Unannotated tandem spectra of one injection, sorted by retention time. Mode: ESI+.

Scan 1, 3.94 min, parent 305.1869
++++ over 50% | 245.149
+++ 20 to 50% | 162.060 246.152
++ 5 to 20% | 95.058 114.077 115.077 137.064 150.028 202.132 204.986 232.121 236.158 243.235 243.863 245.831 287.199 289.156 303.120

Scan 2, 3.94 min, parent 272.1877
++++ over 50% | 228.197 272.185
+++ 20 to 50% | 81.071 229.192
++ 5 to 20% | 180.142 197.154 212.074 215.162 229.224 231.055 235.126 237.116 253.141

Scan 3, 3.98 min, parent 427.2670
++++ over 50% | 427.268
++ 5 to 20% | 135.079 140.075 163.040 181.048 194.124 199.126 213.069 230.128 236.174 239.089 269.166 280.205 293.212 312.136 315.154 331.224 359.251 363.201 376.254 407.195 425.262 425.291
+ up to 5% | 111.071 259.015 297.064 315.127 316.197 327.190 355.200 359.192 372.211 380.273 407.241 408.262 425.210

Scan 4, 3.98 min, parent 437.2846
++++ over 50% | 437.289
++ 5 to 20% | 100.075 124.051 166.129 188.112 189.159 191.074 195.116 199.135 201.110 205.091 224.131 225.013 241.920 253.143 275.188 279.116 316.180 319.092 321.162 335.198 336.210 339.214 347.161 356.204 363.213 399.110 401.229 402.270 417.253 418.240 435.215 435.241 435.292
+ up to 5% | 121.086 373.192

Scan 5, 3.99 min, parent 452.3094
++++ over 50% | 452.308
+++ 20 to 50% | 237.115 390.275
++ 5 to 20% | 81.069 107.088 114.091 121.040 121.067 137.100 138.012 139.117 149.092 211.123 212.194 233.065 233.166 241.133 244.115 267.189 301.171 309.151 311.212 333.179 335.210 349.189 354.191 381.166 391.241 391.270 392.202 406.299 407.244 415.309 433.246 450.232 450.289

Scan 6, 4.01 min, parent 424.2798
++++ over 50% | 424.279
+++ 20 to 50% | 121.040 215.134 404.256
++ 5 to 20% | 163.147 171.044 177.108 185.138 207.140 209.151 213.132 217.126 219.137 221.078 221.129 226.084 228.118 229.140 255.068 292.160 306.115 345.230 349.199 354.261 356.151 363.257 365.154 378.275 379.168 405.213 422.269
+ up to 5% | 175.066

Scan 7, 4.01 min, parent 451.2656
++++ over 50% | 142.942 177.167 189.135 195.111 195.136 201.122 229.163 233.074 247.122 267.179 333.206 369.246 428.255 449.231 449.288
+++ 20 to 50% | 121.101 133.095 193.127 194.095 217.152 225.112 251.121 252.170 261.108 335.184 337.191 374.202 379.133 387.143 417.268 426.025 431.266 434.268 436.233 448.235 449.164

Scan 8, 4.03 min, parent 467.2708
++++ over 50% | 467.276
++ 5 to 20% | 95.087 121.040 121.065 161.095 183.098 199.131 221.138 235.129 245.137 248.177 251.124 265.159 265.796 267.122 269.191 275.170 288.152 288.233 289.132 293.204 327.142 331.180 351.172 374.241 449.266 450.258 465.259
+ up to 5% | 140.089 142.095 165.126 321.172 408.238 448.245 449.208 451.318

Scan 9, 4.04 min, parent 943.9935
++++ over 50% | 943.995
++ 5 to 20% | 121.101 137.062 153.051 159.086 160.090 175.036 175.075 178.130 182.102 183.116 186.077 191.065 199.120 207.110 209.080 217.131 237.081 248.101 265.144 275.156 304.140 305.210 313.990 316.170 327.122 348.183 359.118 370.222 447.140 483.161 487.269 489.334 509.687 538.268 863.328

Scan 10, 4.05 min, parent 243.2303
++++ over 50% | 226.184 243.228
+++ 20 to 50% | 112.087 139.145 181.154 183.100 207.137
++ 5 to 20% | 97.108 182.159 200.117 203.995 227.105
+ up to 5% | 226.287

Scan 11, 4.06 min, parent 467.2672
++++ over 50% | 467.272
+++ 20 to 50% | 449.252
++ 5 to 20% | 101.062 121.043 136.078 147.118 149.023 193.126 196.102 229.135 233.123 237.179 246.222 251.128 252.127 252.217 262.114 265.146 277.265 293.203 314.256 347.193 349.178 413.239 447.228 450.276 451.220 465.249
+ up to 5% | 139.044 293.118 309.168 331.176 352.217 399.259 423.212 450.137

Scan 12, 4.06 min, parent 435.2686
++++ over 50% | 435.269
++ 5 to 20% | 115.077 133.083 143.098 177.115 195.136 209.083 217.130 219.141 225.092 235.095 245.147 249.120 261.108 262.113 274.146 275.147 287.170 288.193 293.069 293.170 296.093 297.170 309.153 313.221 321.181 330.973 335.172 336.218 337.207 374.182 391.185 416.236 417.267 433.259 433.320

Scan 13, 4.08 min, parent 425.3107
++++ over 50% | 117.092 425.316
+++ 20 to 50% | 90.053 162.067 175.135 201.054 233.176 241.081 242.175 251.178 262.221 291.218 295.197 309.202 423.234
++ 5 to 20% | 106.075 119.088 119.144 177.090 177.113 196.174 203.142 237.100 240.100 245.088 264.169 268.156 284.100 289.198 313.199 314.214 331.220 345.217 411.224 423.131

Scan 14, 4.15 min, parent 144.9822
++++ over 50% | 121.965
+++ 20 to 50% | 122.019
++ 5 to 20% | 131.961

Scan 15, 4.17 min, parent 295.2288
++++ over 50% | 277.218 295.230
+++ 20 to 50% | 161.141 189.110
++ 5 to 20% | 109.104 126.095 135.125 139.073 151.113 152.119 159.129 163.140 166.136 167.148 172.102 175.146 179.140 181.158 185.137 191.036 204.146 219.208 233.081 233.128 235.253 237.111 237.226 240.167 243.137 255.944 259.204 267.195 277.107 277.161 278.220 293.199

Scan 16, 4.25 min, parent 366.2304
++++ over 50% | 127.069 166.100 227.085 303.089 304.243 317.231 321.176 337.041 337.212 345.856 349.150 364.224
+++ 20 to 50% | 196.107 243.139 330.221 349.178 349.197
++ 5 to 20% | 288.203

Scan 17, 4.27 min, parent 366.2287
++++ over 50% | 366.229
++ 5 to 20% | 168.074 175.140 192.988 237.109 248.075 249.159 281.027 299.126 348.202
+ up to 5% | 195.067 211.129 253.098 337.072 351.219

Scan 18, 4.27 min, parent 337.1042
++++ over 50% | 337.102
+++ 20 to 50% | 277.174
++ 5 to 20% | 125.097 153.089 161.136 184.074 193.160 203.152 227.067 230.168 251.198 253.161 267.091 275.127 277.256 278.910 291.111 299.204 310.089 335.211

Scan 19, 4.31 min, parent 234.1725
++++ over 50% | 217.144
++ 5 to 20% | 125.094 127.080 135.080 171.100 191.103 206.982 210.121 213.016 218.147 227.104

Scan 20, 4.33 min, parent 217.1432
++++ over 50% | 217.140
+++ 20 to 50% | 125.096
++ 5 to 20% | 121.104 135.080 153.090 171.099 189.109 199.129
+ up to 5% | 159.127 171.133 194.138

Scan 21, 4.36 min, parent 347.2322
++++ over 50% | 287.196
+++ 20 to 50% | 122.027 123.117 152.085 220.102 265.156 288.207 328.252
++ 5 to 20% | 119.087 151.113 247.069 268.195 271.227 283.828 289.216 302.165 303.261 303.715 304.121 313.139 323.145 327.235 328.226 345.255
+ up to 5% | 287.352

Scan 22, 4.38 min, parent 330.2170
++++ over 50% | 182.090 330.215
+++ 20 to 50% | 167.107 272.227 328.252
++ 5 to 20% | 105.069 148.081 163.120 173.016 178.171 188.117 203.109 211.130 212.137 215.139 218.090 237.237 267.188 273.225 285.182 285.220 287.219 293.201 294.174 295.176 296.255 305.219 312.223 313.188 314.266 317.203
+ up to 5% | 284.201

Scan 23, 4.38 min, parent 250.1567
++++ over 50% | 204.158 250.153
+++ 20 to 50% | 158.107 166.060 182.106
++ 5 to 20% | 95.088 113.060 120.057 232.000
+ up to 5% | 231.048

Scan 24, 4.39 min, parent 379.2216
++++ over 50% | 99.081 181.084 200.120 205.115 303.210 305.180 308.216 315.234 338.214 361.218 361.246 362.211 364.258 377.202
+++ 20 to 50% | 95.085 189.166 211.135 215.144 235.093 278.118 303.234 316.152 319.146 331.230 338.178 344.207 361.053 361.173 363.237
++ 5 to 20% | 133.100 362.263

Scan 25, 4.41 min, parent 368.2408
++++ over 50% | 368.245
++ 5 to 20% | 153.095 253.119 279.138 283.180 285.102 288.207
+ up to 5% | 158.997 205.121 229.152 229.204 231.023 263.071 276.783 277.213 292.197 294.093 296.220 305.180 348.254 350.234 366.192 366.229 366.267

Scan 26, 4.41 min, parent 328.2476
++++ over 50% | 293.214 311.220
+++ 20 to 50% | 109.103 121.099 155.100 165.126 171.118 174.972 211.131 219.214 235.206 245.073 271.233 293.179 310.228
++ 5 to 20% | 143.109 149.131 157.116 185.122 195.146 209.192 236.210 237.162 237.212 246.111 254.211 264.229 275.171 281.222 285.265 286.274 287.169 291.196 294.212 303.293 309.202

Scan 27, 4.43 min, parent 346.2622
++++ over 50% | 287.196
+++ 20 to 50% | 119.088 213.164 233.190 253.217 299.183 328.241
++ 5 to 20% | 85.068 133.101 159.115 173.068 174.081 187.021 193.120 196.108 207.211 231.060 235.198 279.229 311.244 326.261 328.196 346.259
+ up to 5% | 254.917 329.895

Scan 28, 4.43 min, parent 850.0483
++++ over 50% | 807.996
+++ 20 to 50% | 850.039
++ 5 to 20% | 258.968 543.962 563.963 656.974 675.968 689.333 690.333 809.008
+ up to 5% | 109.028 155.082 183.106 187.070 245.155 255.926 280.089 286.053 299.926 321.167 359.942 377.075 385.232 399.044 457.277 491.803 494.183 548.241 579.111 583.975 619.341 636.481 655.968 676.980 695.982 846.925

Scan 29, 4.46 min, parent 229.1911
++++ over 50% | 95.081 174.155 175.153 193.072 212.181
+++ 20 to 50% | 97.066 99.045 205.965

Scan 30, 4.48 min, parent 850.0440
++++ over 50% | 807.996
+++ 20 to 50% | 850.045
++ 5 to 20% | 169.121 227.923 232.972 237.960 263.104 268.196 299.936 471.961 523.946 564.957 675.981 678.429 693.991 809.005 810.008
+ up to 5% | 131.086 169.091 207.077 215.139 216.114 269.938 287.978 297.940 299.917 311.192 347.988 392.199 431.941 462.290 519.010 523.976 583.990 677.972 848.476

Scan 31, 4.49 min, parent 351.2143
++++ over 50% | 189.122 194.058 196.181 233.111 247.160 251.170 289.203 307.276 313.172 332.198 349.204 349.222
+++ 20 to 50% | 133.097 167.069 225.165 250.185 251.059 253.225 305.094 305.153 305.239 309.148 322.317 327.232 347.192 349.060 349.268
++ 5 to 20% | 327.176

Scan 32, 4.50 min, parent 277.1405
++++ over 50% | 277.144
+++ 20 to 50% | 173.097
++ 5 to 20% | 121.097 147.116 151.079 166.088 201.047 222.119 225.126 233.135 253.009 275.205

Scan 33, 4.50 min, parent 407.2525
++++ over 50% | 407.251
+++ 20 to 50% | 139.053
++ 5 to 20% | 135.085 159.101 231.133 235.140 259.146 309.212 345.200 389.238 390.280 405.254
+ up to 5% | 95.943 121.044 121.063 135.113 157.100 185.177 192.110 211.125 234.166 249.137 267.130 309.165 312.018 329.220 347.236 383.213 389.274 390.219 405.160

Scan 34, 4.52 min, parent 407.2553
++++ over 50% | 407.254
++ 5 to 20% | 121.043 135.119 139.046 141.127 148.049 235.142 297.204 333.207 339.226 361.263 391.298
+ up to 5% | 159.112 165.106 175.122 209.075 215.103 231.024 233.183 262.121 286.183 291.162 300.196 311.178 323.760 325.960 326.203 345.204 347.146 348.263 391.247 405.227 405.260

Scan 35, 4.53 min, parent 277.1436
++++ over 50% | 277.143
+++ 20 to 50% | 109.065 149.021 151.063 156.147 163.113 187.143 259.137 261.187
++ 5 to 20% | 205.121 218.104 235.089 245.220 274.928

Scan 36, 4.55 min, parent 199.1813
++++ over 50% | 156.176 157.180
+++ 20 to 50% | 163.188
++ 5 to 20% | 164.060

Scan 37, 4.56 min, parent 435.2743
++++ over 50% | 435.278
+++ 20 to 50% | 419.287 433.263
++ 5 to 20% | 109.102 130.045 137.094 165.131 191.073 209.115 217.089 241.141 251.123 259.094 261.128 263.124 265.180 267.086 281.174 293.202 301.182 308.222 315.176 321.160 327.135 335.144 339.225 340.324 351.204 365.199 370.293 379.254 397.282 413.844 416.251 417.247 419.193

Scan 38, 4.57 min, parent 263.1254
++++ over 50% | 93.074 179.073 247.164 259.116
+++ 20 to 50% | 191.182
++ 5 to 20% | 158.101

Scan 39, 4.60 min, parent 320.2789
++++ over 50% | 320.283
+++ 20 to 50% | 302.272
++ 5 to 20% | 207.126 238.265 264.229 265.135 267.040 267.882 281.109 289.182 301.207 303.117 303.290

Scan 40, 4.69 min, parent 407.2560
++++ over 50% | 407.253
++ 5 to 20% | 139.049 139.070 159.113 161.099 187.156 213.038 247.127 281.197 282.878 325.177 388.219 389.233 391.253 405.252
+ up to 5% | 122.069 183.103 193.088 219.067 225.160 237.161 248.241 253.072 275.161 299.198 306.143 317.210 329.177 331.198 348.198 348.230 361.085 375.103 384.216 387.129 387.454

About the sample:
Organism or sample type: Homo sapiens
Acquired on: maXis
Preparation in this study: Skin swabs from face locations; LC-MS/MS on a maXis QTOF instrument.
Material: facial skin swab
Treatment: Colgate facial cleanser
Time: day 14, 0 hours after use
Project: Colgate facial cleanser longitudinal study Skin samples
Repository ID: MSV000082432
